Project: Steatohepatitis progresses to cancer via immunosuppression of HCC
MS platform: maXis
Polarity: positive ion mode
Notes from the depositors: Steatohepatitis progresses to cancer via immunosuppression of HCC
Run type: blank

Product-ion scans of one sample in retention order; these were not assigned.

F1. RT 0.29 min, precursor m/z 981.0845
207.0252:6 218.0504:7 301.8794:10 429.1039:6 431.1035:7 532.8517:7 537.7594:9 544.7666:4 564.9589:6 615.0612:11 641.2855:6 670.4958:5 776.9330:5 789.9908:7 790.0999:5 811.8846:9 826.7737:12 870.9860:7 882.8962:5 889.7253:6 910.7158:7 918.2855:4 922.0114:100 923.0187:17 925.2784:4 943.9943:16 962.7253:7 967.2664:4

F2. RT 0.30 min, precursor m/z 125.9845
84.9588:100 109.0618:4 120.9785:17

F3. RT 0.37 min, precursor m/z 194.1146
111.9865:5 115.9567:4 119.0846:4 123.9895:5 130.9645:9 132.9561:8 134.9712:5 135.0194:2 135.0420:8 138.9564:4 140.9568:3 142.9518:4 143.9490:3 148.9821:4 150.9666:8 153.9778:20 154.9499:4 155.9739:7 157.0027:4 159.9690:4 159.9990:4 162.0530:5 164.9848:11 166.9858:5 167.0281:4 171.9863:12 174.9694:4 194.1156:100

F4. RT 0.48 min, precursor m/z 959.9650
225.0384:17 268.9159:15 339.9406:13 402.9473:9 445.1516:15 449.3823:9 483.1022:15 496.4372:9 505.0183:23 520.7182:11 523.8989:9 543.9111:10 550.9011:10 585.9865:9 616.6488:11 632.8306:10 647.3733:14 665.0842:15 721.6393:9 732.4310:18 800.7211:14 854.6581:12 886.3665:9 910.1332:11 911.5432:9 922.0162:29 958.0054:14 959.9772:100

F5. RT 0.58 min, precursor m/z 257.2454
84.9578:10 85.0995:16 111.9823:27 112.9885:10 132.9580:37 134.9957:12 150.9672:11 155.9730:100 157.9584:13 157.9781:13 158.9885:9 170.9578:10 172.9932:10 173.9836:94 174.9643:23 190.9573:12 191.9710:25 192.9865:19 209.9764:13 214.9830:15 215.9939:13 216.9743:10 232.9861:11 234.0640:10 239.1168:13 240.1570:10 251.0166:11 257.2448:27

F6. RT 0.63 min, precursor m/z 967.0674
221.0761:5 229.9190:5 332.2679:5 335.1803:4 424.7755:4 440.8919:5 453.9552:8 457.1730:5 565.9593:4 592.9431:5 594.9407:5 616.7632:4 634.4310:5 669.5826:5 673.0486:5 677.9778:14 698.6786:4 709.5714:5 710.1279:4 722.2228:7 747.4034:7 789.9898:16 854.0129:7 921.7789:6 922.0137:100 923.0181:22 925.3563:4 926.1063:4

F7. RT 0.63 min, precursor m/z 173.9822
84.9574:7 90.9462:7 98.9742:10 101.0545:6 111.9818:12 113.9358:4 115.9439:6 126.9539:7 131.9733:8 132.9563:25 142.9520:19 150.9668:43 151.9781:13 152.9616:5 155.9729:58 156.9659:3 157.1191:7 157.9748:5 158.9389:8 165.0136:13 173.9830:100

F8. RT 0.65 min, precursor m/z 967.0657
115.0382:9 229.9234:5 393.7172:7 441.8379:6 502.8997:9 506.2401:6 510.9101:6 520.8127:5 565.9724:9 594.8044:9 595.2526:7 626.3003:7 664.8765:5 682.0228:5 708.6342:7 718.8120:6 789.9861:6 790.5374:8 797.6702:6 806.6177:5 872.9898:8 906.5934:7 921.1072:9 922.0087:100 922.9969:18 924.0101:10 927.2319:5 962.9677:9

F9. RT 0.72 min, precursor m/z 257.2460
89.0564:10 98.9734:9 111.9838:14 126.0297:9 131.0005:11 142.9559:9 150.9702:8 155.9706:100 173.9823:86 174.9902:14 177.0317:10 177.9921:10 189.0044:9 191.9727:15 191.9927:14 195.0108:22 196.9687:9 196.9991:9 198.9636:11 212.9947:9 213.9233:12 216.9703:11 221.0714:14 237.0339:23 239.1969:14 240.1380:9 248.0804:11 257.2481:22

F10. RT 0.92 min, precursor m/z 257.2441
81.0722:15 98.9710:12 111.9824:15 121.1046:12 131.0006:12 132.9564:61 142.9480:12 143.1088:16 155.9733:100 156.9828:11 159.1382:15 164.0779:13 166.9825:13 173.9819:59 174.9763:35 191.0210:16 192.0088:17 192.9762:18 193.9795:12 194.9586:11 195.0114:17 203.9348:12 203.9693:11 214.9790:20 215.9848:23 218.0338:12 239.1371:15 247.2386:12

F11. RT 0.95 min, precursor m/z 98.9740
77.6316:10 98.9745:100

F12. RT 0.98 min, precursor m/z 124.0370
80.0452:9 111.0032:7 112.0273:12 124.0369:100
